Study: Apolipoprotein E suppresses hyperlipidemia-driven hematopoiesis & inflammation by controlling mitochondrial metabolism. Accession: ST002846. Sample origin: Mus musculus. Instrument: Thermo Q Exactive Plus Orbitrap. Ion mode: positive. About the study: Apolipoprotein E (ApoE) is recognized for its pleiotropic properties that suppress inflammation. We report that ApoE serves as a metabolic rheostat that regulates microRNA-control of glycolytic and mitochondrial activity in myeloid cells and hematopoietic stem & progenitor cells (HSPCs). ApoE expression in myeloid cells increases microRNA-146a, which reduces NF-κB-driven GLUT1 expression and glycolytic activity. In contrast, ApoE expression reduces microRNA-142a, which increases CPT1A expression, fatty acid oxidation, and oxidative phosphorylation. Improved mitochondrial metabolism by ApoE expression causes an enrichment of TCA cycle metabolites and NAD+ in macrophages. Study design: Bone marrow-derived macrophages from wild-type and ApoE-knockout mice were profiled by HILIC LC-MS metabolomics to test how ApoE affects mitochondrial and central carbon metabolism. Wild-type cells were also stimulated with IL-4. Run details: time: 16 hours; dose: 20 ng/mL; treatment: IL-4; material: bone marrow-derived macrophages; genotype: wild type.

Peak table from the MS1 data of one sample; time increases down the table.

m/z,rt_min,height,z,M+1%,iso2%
175.2060,14.74,7.0e4,-,-,-
84.0807,14.76,4.2e5,-,-,-
130.0973,14.76,1.4e5,-,-,-
640.0449,14.76,1.2e5,-,-,-
60.0640,14.76,8.4e4,-,-,-
174.1490,14.76,8.2e4,-,-,-
181.0250,14.76,7.7e4,-,-,-
260.0444,14.76,6.9e4,-,-,-
191.1390,14.79,1.1e5,-,-,-
454.1121,14.79,9.3e4,-,-,-
133.1045,14.82,2.6e5,-,-,-
692.0565,14.82,9.4e4,-,-,-
231.1008,14.82,7.9e4,-,-,-
251.0851,14.82,7.6e4,-,-,-
654.1073,14.85,9.9e5,1,22,-
147.1064,14.85,6.8e5,-,-,-
245.0808,14.85,2.4e5,-,-,-
147.1049,14.85,2.1e5,-,-,-
129.1386,14.85,1.9e5,-,-,-
286.1071,14.85,1.8e5,-,-,-
676.0787,14.85,1.7e5,-,-,-
147.1025,14.85,1.5e5,-,-,-
175.1289,14.85,1.3e5,-,-,-
288.1318,14.85,1.2e5,-,-,-
147.0909,14.85,1.1e5,-,-,-
800.2115,14.85,8.1e4,-,-,-
229.1032,14.87,4.4e5,-,-,-
191.0766,14.87,3.8e5,-,-,-
207.0506,14.87,1.4e5,-,-,-
169.0946,14.87,1.0e5,-,-,-
322.1678,14.87,8.4e4,-,-,-
147.0985,14.87,8.1e4,-,-,-
147.1261,14.87,7.4e4,-,-,-
147.1189,14.90,6.9e5,-,-,-
556.1369,14.90,2.6e5,-,-,-
130.0911,14.90,1.5e5,-,-,-
147.1001,14.90,9.1e4,-,-,-
131.0836,14.90,6.4e4,-,-,-
148.1098,14.93,7.7e5,1,7,-
147.1206,14.93,2.8e5,-,-,-
147.0457,14.93,2.1e5,-,-,-
147.1224,14.93,1.8e5,-,-,-
147.1789,14.93,1.7e5,-,-,-
147.1328,14.93,1.7e5,-,-,-
147.0931,14.93,1.3e5,-,-,-
376.1007,14.93,7.5e4,-,-,-
84.0808,14.96,1.4e6,1,4,-
369.2492,14.96,6.4e5,1,17,-
68.1272,14.96,5.6e5,-,-,-
759.2618,14.96,2.3e5,1,29,-
483.2478,14.96,9.3e4,-,-,-
83.0628,14.96,8.6e4,-,-,-
170.0925,14.96,7.2e4,-,-,-
635.1405,14.98,1.6e6,1,25,10
68.1278,14.98,1.2e6,-,-,-
136.0617,14.98,1.1e6,1,6,-
651.1135,14.98,6.0e5,1,24,19
68.1267,14.98,5.5e5,-,-,-
307.0831,14.98,4.5e5,-,-,-
68.2393,14.98,2.0e5,-,-,-
130.0809,14.98,1.8e5,-,-,-
216.6317,14.98,1.6e5,-,-,-
258.1100,14.98,1.3e5,-,-,-
147.1344,14.98,1.1e5,-,-,-
101.1073,14.98,9.3e4,-,-,-
147.1283,14.98,6.9e4,-,-,-
153.2883,14.98,6.5e4,-,-,-
657.1225,15.01,1.9e5,-,-,-
613.2096,15.01,1.9e5,-,-,-
190.1073,15.01,1.8e5,-,-,-
161.1353,15.01,1.6e5,-,-,-
130.0917,15.01,1.4e5,-,-,-
252.1441,15.01,1.4e5,-,-,-
669.0779,15.01,1.1e5,-,-,-
130.1056,15.01,9.9e4,-,-,-
185.1285,15.01,7.2e4,-,-,-
162.1255,15.04,1.9e5,-,-,-
147.1808,15.04,1.5e5,-,-,-
147.0470,15.04,1.3e5,-,-,-
446.1351,15.04,1.3e5,-,-,-
408.2335,15.04,1.1e5,-,-,-
193.1182,15.04,1.0e5,-,-,-
671.0736,15.04,7.1e4,-,-,-
208.1179,15.04,6.4e4,-,-,-
161.1364,15.07,1.8e5,-,-,-
673.0968,15.07,1.2e5,-,-,-
382.0293,15.07,8.3e4,-,-,-
473.1352,15.07,7.4e4,-,-,-
243.1576,15.07,7.0e4,-,-,-
183.1100,15.12,9.4e4,-,-,-
337.8986,15.12,6.8e4,-,-,-
120.9663,15.18,7.3e5,-,-,-
163.1076,15.18,7.6e4,-,-,-
179.9822,15.21,6.6e4,-,-,-
775.2098,15.29,3.2e5,1,40,18
467.9966,15.29,1.8e5,-,-,-
251.1602,15.35,9.4e4,-,-,-
331.1474,15.35,8.1e4,-,-,-
175.1440,15.38,1.2e6,-,-,-
484.9753,15.41,1.2e6,1,10,4
506.9583,15.41,9.3e5,1,10,-
522.9318,15.41,4.4e5,1,11,-
523.9713,15.41,3.7e5,1,19,14
547.9719,15.41,3.4e5,1,25,15
324.1581,15.41,1.9e5,-,-,-
563.9485,15.41,1.7e5,-,-,-
631.0800,15.41,1.5e5,-,-,-
564.9976,15.41,1.5e5,-,-,-
583.9919,15.41,6.6e4,-,-,-
351.1578,15.43,3.7e5,1,13,-
727.1891,15.43,3.1e5,1,29,-
528.9411,15.43,1.4e5,-,-,-
544.9150,15.43,1.2e5,-,-,-
519.0292,15.43,9.7e4,-,-,-
338.1739,15.46,7.6e4,-,-,-
366.1686,15.52,6.6e4,-,-,-
262.9819,15.72,8.3e4,-,-,-
218.9432,15.78,6.6e4,-,-,-
505.9755,15.95,2.8e5,-,-,-
521.9485,15.95,1.5e5,-,-,-
501.0183,15.95,1.1e5,-,-,-
341.0031,15.95,9.7e4,-,-,-
206.1519,16.01,3.3e5,2,21,-
146.1652,16.04,1.7e6,-,-,-
298.1871,16.15,1.2e5,-,-,-
523.9978,16.24,1.3e6,1,11,3
541.0247,16.24,1.2e5,-,-,-
545.9803,16.27,2.0e5,-,-,-
561.9540,16.27,9.7e4,-,-,-
230.1863,16.44,6.5e4,-,-,-
325.1603,16.56,1.2e6,1,12,-
347.1422,16.56,8.8e4,-,-,-
146.1652,16.61,1.7e6,-,-,-
627.1990,16.73,6.4e4,-,-,-
116.0706,16.76,1.0e6,-,-,-
146.1652,16.96,1.6e6,-,-,-
434.8917,16.99,6.7e4,-,-,-
344.1132,17.34,7.1e4,-,-,-
118.0863,17.36,1.4e6,-,-,-
487.2131,17.36,1.3e5,1,23,-
287.0920,17.45,7.0e4,-,-,-
330.0976,17.60,1.6e5,-,-,-
709.7893,17.63,3.1e5,-,-,-
827.7518,17.63,2.6e5,1,69,-
709.6453,17.63,1.4e5,1,27,-
834.4107,17.63,1.1e5,-,-,-
828.0866,17.66,8.4e5,-,-,-
827.9200,17.68,6.1e5,3,128,-
828.4210,17.68,5.1e5,-,-,-
709.9323,17.68,4.7e5,-,-,-
710.0758,17.68,3.4e5,-,-,-
710.2189,17.68,3.3e5,-,-,-
710.3628,17.68,2.0e5,-,-,-
346.0715,17.68,1.3e5,-,-,-
710.5044,17.68,1.3e5,-,-,-
834.2438,17.68,7.6e4,3,124,-
473.1349,17.68,7.6e4,-,-,-
